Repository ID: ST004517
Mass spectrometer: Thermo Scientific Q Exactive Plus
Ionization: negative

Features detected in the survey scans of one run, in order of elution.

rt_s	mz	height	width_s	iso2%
50	361.1365	3.3e5	5	-
50	390.1156	1.1e6	2	-
50	362.1208	1.1e6	4	-
50	193.0719	1.1e6	7	-
50	343.1259	1.1e6	3	-
50	203.1041	1.1e6	3	-
50	337.0783	1.1e6	2	-
50	389.1313	1.0e6	4	-
50	304.1153	9.4e5	3	-
50	218.0673	8.8e5	5	-
50	203.0200	8.2e5	5	-
50	377.0594	8.1e5	3	-
50	307.0607	7.6e5	2	-
50	301.0433	7.1e5	4	-
50	433.0837	7.0e5	4	-
50	229.0833	6.7e5	3	-
50	591.1781	6.4e5	2	-
50	505.1425	6.1e5	4	-
50	219.0513	5.5e5	7	-
50	144.0303	5.1e5	2	-
50	187.0363	5.0e5	5	-
50	204.0880	5.0e5	3	-
50	300.0839	4.9e5	2	-
50	281.0880	4.8e5	3	-
50	322.1157	4.8e5	2	-
50	188.0203	4.6e5	5	-
50	329.1100	4.2e5	3	-
50	242.1152	3.7e5	3	-
50	230.1148	3.6e5	4	-
50	199.0379	3.5e5	4	-
50	489.1460	3.0e5	5	-
50	272.0891	3.0e5	4	-
51	403.1473	1.0e6	3	-
51	244.1304	9.9e5	3	-
51	204.9814	9.4e5	2	-
51	301.1043	8.8e5	4	-
51	160.0617	7.6e5	4	-
51	373.1729	5.9e5	4	-
51	288.1204	5.8e5	5	-
51	182.0460	4.6e5	7	-
51	145.0143	4.4e5	4	-
51	346.1620	4.4e5	6	-
51	201.1247	3.0e5	3	-
51	407.1573	3.0e5	5	-
51	324.0937	2.9e5	4	-
51	207.0150	2.5e5	4	-
51	417.1629	2.4e5	7	-
52	357.0766	1.1e6	5	-
52	295.0938	9.3e5	4	-
52	222.0408	5.7e5	4	-
52	283.0675	4.3e5	3	-
52	138.0197	3.2e5	5	-
53	146.9831	1.3e6	3	-
53	310.1146	1.2e6	4	-
53	265.0931	5.5e5	5	-
53	277.0869	3.1e5	10	-
53	481.1579	2.7e5	4	-
53	173.1045	1.9e5	5	-
53	154.0623	1.8e5	5	-
54	385.0237	6.4e5	8	-
54	283.1037	5.5e5	3	-
54	472.1677	5.0e5	4	-
54	237.0077	4.5e5	5	-
54	189.0407	4.5e5	5	-
54	148.9802	4.4e5	3	-
54	187.0016	4.4e5	4	-
54	208.9834	4.0e5	3	-
54	253.0932	3.1e5	8	-
54	244.0455	3.0e5	6	-
54	159.0299	2.9e5	9	-
54	333.0950	2.9e5	5	-
54	245.0284	2.8e5	4	-
54	917.3533	2.4e5	6	-
54	331.1152	2.4e5	3	-
54	360.1782	2.4e5	5	-
54	142.0510	1.2e6	4	-
54	215.1403	8.1e5	5	-
54	130.0510	7.8e5	5	-
54	245.0603	4.8e5	5	-
54	277.1196	4.6e5	5	-
54	133.0507	4.0e5	4	-
54	279.0989	3.7e5	5	-
54	100.0404	3.5e5	5	-
54	251.0151	3.2e5	3	-
54	316.1515	3.1e5	9	-
55	297.0829	9.8e5	5	-
55	125.0245	4.1e5	5	-
55	293.1147	3.5e5	6	-
55	176.9751	3.2e5	5	-
55	361.0895	2.2e5	5	-
55	313.0570	2.0e5	4	-
55	277.0601	2.0e5	4	-
55	315.0339	2.0e5	3	-
55	408.0761	1.9e5	7	-
55	144.0666	1.5e5	10	-
56	174.9781	1.2e6	5	-
56	163.0613	1.1e6	5	-
56	236.9783	7.0e5	6	-
56	286.0547	6.2e5	5	-
56	214.9965	6.2e5	5	-
56	360.1414	5.6e5	9	-
56	279.0100	5.4e5	5	-
56	500.1624	4.9e5	5	-
56	338.1095	4.9e5	5	-
56	273.0231	4.8e5	5	-
56	218.9971	3.9e5	8	-
56	805.2474	3.4e5	5	-
56	287.0886	3.3e5	8	-
56	349.0389	2.9e5	5	-
56	402.0655	2.9e5	5	-
56	643.1708	2.8e5	5	-
56	635.2042	2.8e5	5	-
56	569.1516	2.4e5	5	-
56	255.0126	2.4e5	4	-
56	314.9869	2.3e5	5	-
56	300.9918	2.2e5	4	-
56	139.0012	2.1e5	6	-
56	241.0832	2.0e5	6	-
56	331.0287	1.9e5	5	-
56	359.1099	1.9e5	4	-
56	385.1732	1.8e5	8	-
56	593.1302	1.6e5	8	-
56	359.0622	1.4e5	5	-
56	211.0726	1.3e5	5	-
56	577.1353	1.3e5	8	-
56	349.0755	1.2e5	5	-
56	369.0419	1.1e5	6	-
56	288.1569	1.0e5	7	-
57	185.0068	8.3e5	9	-
57	273.0022	7.9e5	5	-
57	945.3312	5.6e5	5	-
57	272.0391	4.7e5	6	-
57	236.9690	4.2e5	5	-
57	397.0365	4.1e5	5	-
57	228.9968	2.0e5	7	-
57	206.9890	1.5e5	11	-
57	363.0550	1.5e5	5	-
57	243.0516	1.5e5	5	-
57	413.0110	1.1e5	3	-
57	243.0125	1.7e5	9	-
57	262.9869	1.4e5	9	-
58	258.1461	3.5e5	9	-
58	423.0937	2.7e5	7	-
58	279.1352	1.2e5	6	-
59	201.9971	3.4e5	11	-
59	262.0394	1.6e5	6	-
59	261.0077	1.3e5	9	-
60	362.1392	2.7e5	7	-
61	289.0722	6.3e5	8	-
61	305.0669	5.3e5	9	-
61	226.0360	4.5e5	13	-
61	225.0882	3.1e5	8	-
61	183.0300	2.7e5	11	-
61	306.0772	2.1e5	8	-
61	315.0724	1.6e5	7	-
61	218.0130	1.2e5	6	-
61	216.9444	1.1e5	8	-
61	201.1247	2.2e5	10	-
61	207.0876	1.4e5	6	-
62	164.0719	9.6e5	7	-
64	617.1548	1.4e5	7	-
67	146.9661	1.2e5	12	-
71	190.9287	1.7e5	16	-
71	88.9881	9.0e5	3	-
71	146.9387	1.1e5	16	-
72	132.0303	3.9e5	5	-
72	207.9314	1.7e5	13	-
72	112.9856	5.8e5	16	-
73	235.9263	1.6e5	9	-
73	198.9365	3.3e5	16	-
75	728.2104	4.9e5	4	6
75	779.2304	3.0e5	2	-
75	701.1916	2.7e5	4	33
75	799.2584	2.3e5	3	-
75	763.2105	2.2e5	4	-
75	783.2639	1.9e5	4	-
75	167.0201	1.1e6	2	-
75	827.2905	7.5e5	3	-
75	769.2471	1.8e5	2	-
75	97.0329	1.3e5	2	-
76	163.0612	1.3e6	2	-
76	917.3524	1.2e6	3	-
76	87.0087	1.1e6	4	-
76	261.0729	1.1e6	3	-
76	130.0510	9.5e5	2	-
76	390.1155	9.3e5	3	-
76	119.0349	9.1e5	3	-
76	251.0773	8.4e5	2	-
76	185.0568	8.4e5	2	-
76	242.0784	8.3e5	3	-
76	419.1305	8.0e5	2	-
76	229.0830	7.9e5	3	-
76	207.0511	7.3e5	4	-
76	149.0454	7.2e5	3	-
76	203.0198	7.0e5	2	-
76	275.0888	6.8e5	3	-
76	362.1206	6.7e5	3	-
76	231.0987	6.6e5	3	-
76	189.0406	6.5e5	3	-
76	215.0674	6.3e5	2	-
